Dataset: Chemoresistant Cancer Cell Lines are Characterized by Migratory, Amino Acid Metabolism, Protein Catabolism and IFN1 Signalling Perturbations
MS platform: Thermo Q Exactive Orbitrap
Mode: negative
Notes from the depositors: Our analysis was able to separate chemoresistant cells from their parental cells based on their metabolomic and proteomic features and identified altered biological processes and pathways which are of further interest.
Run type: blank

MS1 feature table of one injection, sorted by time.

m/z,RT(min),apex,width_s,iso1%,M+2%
237.857,30.01,2.2e5,20,-,-
105.932,30.03,1.9e5,24,-,-
321.695,30.03,1.7e5,5,-,-
269.248,30.03,1.5e5,12,-,-
175.860,30.03,1.3e5,19,-,-
221.852,30.03,1.2e5,22,-,-
205.858,30.04,2.6e5,16,-,-
203.860,30.04,2.4e5,7,-,-
187.889,30.04,2.1e5,21,-,-
341.748,30.04,1.5e5,9,-,-
188.829,30.04,1.5e5,9,-,-
146.054,30.04,1.4e5,38,-,-
203.869,30.06,3.7e5,6,-,-
205.868,30.06,3.3e5,6,-,-
185.900,30.06,2.3e5,6,-,-
187.843,30.06,1.8e5,9,-,-
187.898,30.06,1.5e5,6,-,-
294.828,30.06,1.1e5,6,-,-
226.840,30.07,3.6e5,62,-,-
315.773,30.07,2.5e5,42,-,-
304.794,30.07,1.9e5,27,-,-
186.831,30.07,1.6e5,6,-,-
123.906,30.07,1.4e5,36,-,-
189.837,30.07,1.4e5,7,-,-
294.709,30.09,1.4e5,8,-,-
475.630,30.09,1.1e5,9,-,-
203.802,30.10,1.9e5,8,-,-
323.694,30.10,1.6e5,14,-,-
92.067,30.10,1.3e5,99,-,-
404.648,30.12,1.6e5,14,-,-
245.986,30.12,1.2e5,18,-,-
317.771,30.13,3.5e5,5,-,-
205.848,30.15,4.1e5,14,-,-
296.728,30.15,2.6e5,50,-,-
177.092,30.15,1.9e5,132,-,-
107.937,30.15,1.2e5,8,-,-
106.939,30.15,1.1e5,7,-,-
105.932,30.16,1.9e5,5,-,-
369.944,30.16,1.3e5,10,-,-
552.554,30.16,1.3e5,5,-,-
221.789,30.16,1.3e5,14,-,-
114.932,30.18,1.5e5,7,-,-
205.806,30.19,2.3e5,8,-,-
203.808,30.19,2.0e5,12,-,-
200.173,30.19,1.5e5,14,-,-
94.980,30.21,5.1e5,16,-,-
205.864,30.21,3.0e5,6,-,-
185.895,30.21,2.3e5,5,-,-
294.818,30.21,2.1e5,6,-,-
178.858,30.21,1.5e5,12,-,-
378.692,30.21,1.4e5,6,-,-
218.828,30.22,1.5e5,53,-,-
159.030,30.22,1.1e5,10,-,-
342.727,30.24,1.5e5,7,-,-
463.629,30.25,2.9e5,12,-,-
281.248,30.25,1.4e5,23,-,-
265.800,30.25,1.3e5,10,-,-
468.622,30.27,1.3e5,22,-,-
567.556,30.27,1.2e5,9,-,-
294.710,30.30,2.0e5,5,-,-
205.799,30.32,2.6e5,5,-,-
187.838,30.32,2.6e5,30,-,-
203.802,30.32,2.4e5,6,-,-
185.840,30.32,2.3e5,5,-,-
189.836,30.32,1.6e5,8,-,-
321.696,30.32,1.3e5,6,-,-
203.859,30.33,2.1e5,6,-,-
187.899,30.33,1.7e5,11,-,-
552.557,30.33,1.2e5,6,-,-
260.850,30.35,1.8e5,36,-,-
292.010,30.36,1.7e5,8,-,-
313.733,30.36,1.5e5,9,-,-
279.834,30.36,1.4e5,7,-,-
323.693,30.36,1.1e5,6,-,-
121.949,30.38,1.9e5,29,-,-
454.664,30.38,1.5e5,12,-,-
225.172,30.38,1.4e5,6,-,-
360.712,30.38,1.2e5,6,-,-
215.861,30.38,1.1e5,10,-,-
202.153,30.39,1.6e5,66,-,-
271.865,30.39,1.3e5,9,-,-
402.704,30.39,1.2e5,6,-,-
319.769,30.39,1.2e5,7,-,-
205.869,30.41,3.1e5,13,-,-
98.930,30.41,1.4e5,13,-,-
277.802,30.42,4.7e5,14,-,-
185.900,30.42,2.1e5,14,-,-
481.595,30.42,2.0e5,55,-,-
473.632,30.42,1.9e5,14,-,-
139.917,30.42,1.6e5,32,-,-
237.856,30.42,1.5e5,19,-,-
220.146,30.42,1.5e5,28,-,-
186.831,30.42,1.5e5,16,-,-
114.056,30.44,1.5e5,10,-,-
477.662,30.44,1.4e5,6,-,-
353.199,30.44,1.2e5,5,-,-
221.154,30.45,2.0e5,47,-,-
114.932,30.45,1.6e5,13,-,-
98.938,30.47,1.3e5,5,-,-
296.705,30.48,1.1e5,6,-,-
177.092,30.50,1.8e5,32,-,-
105.931,30.50,1.8e5,13,-,-
89.024,30.51,5.7e5,80,-,-
98.967,30.51,1.4e5,36,-,-
139.007,30.53,1.7e5,42,-,-
453.335,30.53,1.3e5,5,-,-
225.172,30.53,1.3e5,7,-,-
341.747,30.54,1.4e5,6,-,-
321.696,30.54,1.2e5,18,-,-
205.798,30.56,2.7e5,15,-,-
294.708,30.56,2.2e5,15,-,-
185.839,30.56,2.0e5,20,-,-
225.149,30.56,1.7e5,38,-,-
176.860,30.56,1.4e5,9,-,-
98.930,30.57,1.6e5,10,-,-
304.794,30.57,1.6e5,36,-,-
281.249,30.57,1.5e5,11,-,-
141.915,30.57,1.4e5,16,-,-
408.697,30.57,1.1e5,19,-,-
132.929,30.59,1.7e5,67,-,-
292.010,30.59,1.5e5,14,-,-
189.837,30.59,1.2e5,7,-,-
186.831,30.59,1.1e5,6,-,-
94.980,30.60,5.1e5,35,-,-
371.943,30.60,1.5e5,45,-,-
334.771,30.60,1.2e5,19,-,-
466.624,30.62,1.4e5,13,-,-
554.554,30.62,1.3e5,8,-,-
105.931,30.63,1.5e5,31,-,-
262.849,30.63,1.2e5,10,-,-
205.858,30.65,2.7e5,15,-,-
185.890,30.65,2.6e5,28,-,-
187.889,30.65,2.0e5,21,-,-
467.626,30.66,1.3e5,9,-,-
305.790,30.68,2.6e5,72,-,-
485.591,30.68,2.2e5,10,-,-
492.594,30.68,1.7e5,13,-,-
154.087,30.68,1.2e5,14,-,-
221.154,30.69,2.0e5,20,-,-
284.830,30.69,1.9e5,42,-,-
407.656,30.69,1.6e5,24,-,-
98.930,30.69,1.6e5,14,-,-
203.866,30.74,2.3e5,15,-,-
402.703,30.76,1.3e5,22,-,-
475.630,30.77,1.8e5,44,-,-
269.248,30.77,1.5e5,12,-,-
260.850,30.77,1.4e5,11,-,-
404.647,30.77,1.2e5,7,-,-
294.720,30.79,2.1e5,6,-,-
319.760,30.79,1.4e5,51,-,-
456.662,30.79,1.2e5,11,-,-
213.863,30.79,1.0e5,6,-,-
292.801,30.82,2.4e5,6,-,-
221.789,30.82,1.4e5,11,-,-
146.054,30.82,1.3e5,14,-,-
321.696,30.86,1.7e5,12,-,-
98.930,30.86,1.5e5,16,-,-
279.834,30.86,1.2e5,6,-,-
203.870,30.88,3.3e5,15,-,-
468.622,30.88,1.7e5,10,-,-
298.190,30.88,1.5e5,13,-,-
107.938,30.88,1.2e5,25,-,-
372.733,30.89,1.6e5,21,-,-
292.801,30.91,2.7e5,5,-,-
187.889,30.91,1.4e5,12,-,-
372.698,30.92,1.4e5,11,-,-
371.943,30.92,1.1e5,24,-,-
465.628,30.94,2.2e5,14,-,-
187.834,30.95,1.9e5,9,-,-
185.846,30.95,1.3e5,11,-,-
98.967,30.95,1.3e5,10,-,-
278.784,30.95,1.2e5,15,-,-
185.837,30.97,2.2e5,11,-,-
105.932,30.97,1.5e5,35,-,-
202.153,30.98,1.5e5,26,-,-
456.662,30.98,1.3e5,9,-,-
185.901,30.98,1.2e5,6,-,-
205.806,31.00,2.7e5,52,-,-
323.694,31.00,1.8e5,12,-,-
466.624,31.00,1.3e5,33,-,-
494.592,31.01,2.0e5,9,-,-
334.772,31.01,1.2e5,5,-,-
203.819,31.03,3.0e5,19,-,-
385.721,31.03,1.7e5,37,-,-
205.796,31.04,3.6e5,13,-,-
203.798,31.04,3.0e5,11,-,-
185.851,31.04,2.9e5,7,-,-
294.818,31.04,2.9e5,7,-,-
187.894,31.04,2.1e5,26,-,-
296.817,31.04,1.8e5,5,-,-
294.809,31.04,1.6e5,13,-,-
292.820,31.04,1.6e5,5,-,-
307.760,31.04,1.4e5,15,-,-
313.733,31.04,1.3e5,11,-,-
378.692,31.04,1.0e5,10,-,-
187.884,31.06,2.7e5,8,-,-
229.790,31.06,1.4e5,9,-,-
225.172,31.06,1.2e5,9,-,-
392.700,31.06,1.2e5,9,-,-
176.860,31.07,1.4e5,7,-,-
101.061,31.10,1.1e5,14,-,-
372.733,31.12,1.6e5,9,-,-
369.944,31.12,1.4e5,13,-,-
195.872,31.12,1.2e5,9,-,-
132.929,31.13,1.3e5,21,-,-
304.794,31.15,1.6e5,17,-,-
115.076,31.15,1.5e5,7,-,-
221.811,31.15,1.3e5,8,-,-
146.054,31.17,1.5e5,17,-,-
453.336,31.17,1.5e5,12,-,-
394.722,31.18,2.0e5,76,-,-
262.849,31.18,1.3e5,14,-,-
106.939,31.18,1.2e5,5,-,-
394.697,31.18,1.1e5,6,-,-
298.190,31.20,1.9e5,9,-,-
194.877,31.20,1.7e5,12,-,-
141.915,31.20,1.1e5,6,-,-
94.980,31.21,5.5e5,53,-,-
279.800,31.23,1.3e5,13,-,-
260.850,31.23,1.2e5,12,-,-
477.661,31.24,1.5e5,20,-,-
187.834,31.24,1.3e5,8,-,-
170.996,31.24,1.2e5,4,-,-
281.248,31.26,1.5e5,11,-,-
292.010,31.26,1.3e5,34,-,-
463.628,31.27,2.1e5,11,-,-
98.967,31.27,1.7e5,36,-,-
230.766,31.27,1.1e5,9,-,-
185.895,31.29,2.4e5,39,-,-
294.701,31.29,1.9e5,9,-,-
292.821,31.29,1.7e5,5,-,-
339.749,31.29,1.5e5,5,-,-
207.793,31.29,1.3e5,7,-,-
321.757,31.29,1.2e5,9,-,-
289.796,31.29,1.1e5,11,-,-
205.865,31.30,4.2e5,14,-,-
485.591,31.30,1.4e5,14,-,-
483.656,31.30,1.3e5,6,-,-
203.868,31.32,3.8e5,14,-,-
187.884,31.32,2.8e5,15,-,-
287.762,31.32,2.0e5,13,-,-
470.668,31.32,1.6e5,12,-,-
207.862,31.32,1.5e5,21,-,-
221.789,31.35,1.5e5,11,-,-
304.794,31.36,1.7e5,5,-,-
205.848,31.39,4.4e5,9,-,-
371.942,31.39,1.4e5,10,-,-
197.870,31.39,1.4e5,22,-,-
321.696,31.39,1.3e5,11,-,-
189.837,31.39,1.2e5,5,-,-
139.917,31.41,1.6e5,35,-,-
139.007,31.42,1.7e5,64,-,-
453.333,31.44,1.6e5,12,-,-
230.766,31.45,1.5e5,7,-,-
402.703,31.45,1.5e5,26,-,-
477.660,31.45,1.4e5,24,-,-
279.799,31.47,1.5e5,11,-,-
114.056,31.47,1.1e5,15,-,-
106.939,31.48,1.1e5,8,-,-
205.794,31.50,2.9e5,5,-,-
185.836,31.50,1.8e5,6,-,-
466.625,31.50,1.7e5,5,-,-
369.944,31.50,1.3e5,7,-,-
203.797,31.51,2.4e5,4,-,-
652.493,31.51,1.8e5,16,-,-
391.688,31.51,1.3e5,17,-,-
315.732,31.51,1.0e5,6,-,-
98.930,31.53,1.6e5,36,-,-
188.862,31.53,1.0e5,5,-,-
404.702,31.54,1.6e5,8,-,-
305.789,31.54,1.5e5,10,-,-
115.040,31.54,1.2e5,7,-,-
339.749,31.54,1.1e5,6,-,-
394.696,31.57,1.3e5,11,-,-
203.808,31.59,2.6e5,53,-,-
296.797,31.59,2.3e5,7,-,-
294.819,31.59,2.1e5,8,-,-
185.895,31.59,1.9e5,8,-,-
296.790,31.59,1.6e5,5,-,-
154.087,31.59,1.5e5,20,-,-
372.698,31.59,1.3e5,8,-,-
385.233,31.60,1.8e5,5,-,-
105.931,31.60,1.5e5,21,-,-
292.794,31.62,1.7e5,8,-,-
115.076,31.62,1.2e5,8,-,-
204.829,31.64,1.9e5,5,-,-
456.661,31.64,1.6e5,26,-,-
205.868,31.65,6.5e5,4,-,-
203.869,31.65,5.1e5,9,-,-
205.800,31.65,2.6e5,6,-,-
205.858,31.65,2.2e5,18,-,-
203.803,31.65,2.2e5,4,-,-
132.929,31.65,2.0e5,15,-,-
187.839,31.65,1.7e5,6,-,-
269.248,31.65,1.6e5,10,-,-
230.766,31.65,1.5e5,6,-,-
294.809,31.68,1.8e5,6,-,-
105.932,31.68,1.7e5,18,-,-
466.624,31.68,1.6e5,10,-,-
221.154,31.68,1.6e5,24,-,-
225.172,31.68,1.5e5,15,-,-
218.793,31.68,1.2e5,8,-,-
402.649,31.70,2.0e5,20,-,-
204.898,31.70,1.2e5,13,-,-
294.819,31.71,1.9e5,5,-,-
185.895,31.71,1.6e5,5,-,-
296.818,31.71,1.3e5,15,-,-
205.865,31.73,3.4e5,5,-,-
205.806,31.73,2.1e5,6,-,-
187.894,31.73,1.4e5,5,-,-
205.796,31.74,1.7e5,5,-,-
139.917,31.74,1.2e5,6,-,-
402.704,31.77,1.1e5,15,-,-
230.766,31.79,1.8e5,6,-,-
288.156,31.79,1.6e5,9,-,-
200.174,31.79,1.4e5,16,-,-
339.749,31.79,1.4e5,5,-,-
115.076,31.79,1.1e5,5,-,-
292.712,31.80,1.6e5,9,-,-
187.838,31.82,1.6e5,11,-,-
207.866,31.85,2.0e5,5,-,-
204.898,31.85,1.6e5,10,-,-
203.860,31.88,1.9e5,6,-,-
205.800,31.89,2.6e5,8,-,-
203.802,31.89,2.2e5,11,-,-
480.623,31.89,1.9e5,8,-,-
186.831,31.89,1.3e5,6,-,-
107.938,31.91,1.2e5,7,-,-
